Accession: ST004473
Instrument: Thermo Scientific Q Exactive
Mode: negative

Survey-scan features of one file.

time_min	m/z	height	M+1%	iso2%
11.33	193.035	1.1e6	-	-
11.33	373.164	6.4e5	-	-
11.33	564.229	6.3e5	-	-
11.33	211.073	5.3e5	-	-
11.33	316.171	4.1e5	-	-
11.33	205.051	3.8e5	-	-
11.33	145.030	3.3e5	-	-
11.34	431.181	1.1e6	-	-
11.34	250.076	6.6e5	-	-
11.34	369.153	3.6e5	-	-
11.34	343.075	2.1e5	-	-
11.35	242.052	2.6e5	-	-
11.35	110.045	2.5e5	-	-
11.35	106.041	2.0e5	-	-
11.35	115.040	8.5e5	-	-
11.35	239.077	7.7e5	-	-
11.35	131.044	7.4e5	-	-
11.35	126.905	4.5e5	-	-
11.36	87.009	6.0e5	-	-
11.36	116.973	3.3e5	-	-
11.36	135.048	2.8e5	-	-
11.36	156.030	2.0e5	-	-
11.36	245.223	8.4e5	-	-
11.37	247.102	1.6e6	-	-
11.37	453.163	4.6e5	-	-
11.37	207.058	3.3e5	-	-
11.37	76.039	3.2e5	-	-
11.37	143.024	1.2e6	-	-
11.37	91.031	1.2e6	-	-
11.37	104.035	5.8e5	-	-
11.37	365.139	3.7e5	-	-
11.37	372.164	2.3e5	-	-
11.37	120.057	2.2e5	-	-
11.38	185.173	7.1e5	-	-
11.38	74.003	2.9e5	-	-
11.38	185.159	1.2e6	-	-
11.38	75.000	8.8e5	-	-
11.38	75.009	8.0e5	-	-
11.38	156.027	6.6e5	-	-
11.38	129.056	6.0e5	-	-
11.38	243.091	3.5e5	-	-
11.38	245.245	3.4e5	-	-
11.38	392.150	2.6e5	19	-
11.38	77.015	2.4e5	-	-
11.38	153.059	2.2e5	-	-
11.39	183.070	1.3e6	-	-
11.39	73.020	6.8e5	-	-
11.39	125.900	6.0e5	-	-
11.39	221.159	5.2e5	-	-
11.39	148.044	4.5e5	-	-
11.39	152.056	2.6e5	-	-
11.39	101.024	6.3e5	-	-
11.39	233.103	2.8e5	-	-
11.40	87.009	5.6e5	-	-
11.40	92.062	4.1e5	-	-
11.40	118.081	2.6e5	-	-
11.40	74.044	2.4e5	-	-
11.40	166.996	2.2e5	-	-
11.40	231.082	7.4e5	-	-
11.40	184.979	6.8e5	-	-
11.41	245.217	8.1e5	-	-
11.41	381.150	4.2e5	-	-
11.41	244.949	3.4e5	-	-
11.41	148.052	8.1e5	-	-
11.41	103.022	3.5e5	-	-
11.41	169.070	2.1e5	-	-
11.42	73.020	6.1e5	-	-
11.42	153.059	2.1e5	-	-
11.42	243.082	2.0e5	-	-
11.43	103.004	1.2e6	-	-
11.43	220.947	5.4e5	-	-
11.43	245.245	3.3e5	-	-
11.43	167.997	2.0e5	-	-
11.43	221.179	2.0e5	-	-
11.43	74.004	2.5e5	-	-
11.43	219.010	2.1e5	-	-
11.44	119.024	2.1e5	-	-
11.45	91.031	1.2e6	-	-
11.45	73.020	5.7e5	-	-
11.45	212.068	2.1e5	-	-
11.46	378.141	1.3e6	-	-
11.46	87.009	5.6e5	-	-
11.46	118.082	2.7e5	-	-
11.46	373.126	3.2e5	-	-
11.47	75.000	7.7e5	-	-
11.47	119.026	2.9e5	-	-
11.47	267.079	1.3e6	-	-
11.47	131.045	7.0e5	-	-
11.47	212.093	4.8e5	-	-
11.47	118.001	2.7e5	-	-
11.47	244.947	2.5e5	-	-
11.47	249.069	2.3e5	-	-
11.48	183.061	2.7e5	-	-
11.48	303.103	2.6e5	-	-
11.48	129.056	6.3e5	-	-
11.48	221.158	4.5e5	-	-
11.48	92.063	4.4e5	-	-
11.48	148.044	3.6e5	-	-
11.48	74.044	2.5e5	-	-
11.50	89.024	1.6e6	7	-
